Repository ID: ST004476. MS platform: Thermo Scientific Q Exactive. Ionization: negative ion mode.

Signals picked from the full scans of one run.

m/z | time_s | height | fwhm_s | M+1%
171.066 | 372 | 5.6e4 | 8 | -
197.048 | 372 | 4.1e5 | 2 | -
265.075 | 372 | 2.7e5 | 2 | -
180.957 | 372 | 2.6e5 | 4 | -
180.037 | 372 | 1.9e5 | 2 | -
190.015 | 372 | 1.7e5 | 3 | -
316.978 | 372 | 1.4e5 | 3 | -
442.992 | 372 | 1.4e5 | 3 | -
182.955 | 372 | 1.2e5 | 2 | -
381.009 | 372 | 1.0e5 | 3 | -
121.014 | 372 | 9.3e4 | 3 | -
118.051 | 372 | 8.5e4 | 3 | -
166.983 | 372 | 8.3e4 | 3 | -
311.168 | 372 | 8.0e4 | 2 | -
390.001 | 373 | 4.8e5 | 4 | -
299.006 | 373 | 2.2e5 | 5 | -
328.984 | 373 | 1.9e5 | 3 | -
389.291 | 373 | 1.3e5 | 4 | -
582.980 | 373 | 1.1e5 | 2 | -
307.998 | 373 | 4.0e5 | 4 | -
813.014 | 373 | 1.7e5 | 3 | -
203.032 | 373 | 1.4e5 | 5 | -
472.003 | 373 | 1.4e5 | 3 | -
283.028 | 373 | 9.6e4 | 3 | -
118.970 | 374 | 4.2e5 | 17 | -
346.019 | 374 | 4.0e5 | 4 | -
731.012 | 374 | 3.3e5 | 4 | -
155.032 | 374 | 1.9e5 | 4 | -
533.992 | 374 | 1.5e5 | 3 | -
141.965 | 374 | 4.2e5 | 3 | -
198.975 | 374 | 3.1e5 | 8 | -
82.003 | 375 | 2.9e5 | 6 | -
769.023 | 375 | 2.6e5 | 3 | -
471.008 | 375 | 1.1e5 | 4 | -
97.026 | 375 | 5.9e4 | 6 | -
897.497 | 376 | 4.3e5 | 14 | -
604.516 | 376 | 2.8e5 | 3 | -
157.012 | 376 | 2.6e5 | 6 | -
85.595 | 376 | 1.0e5 | 9 | -
97.146 | 376 | 7.6e4 | 11 | -
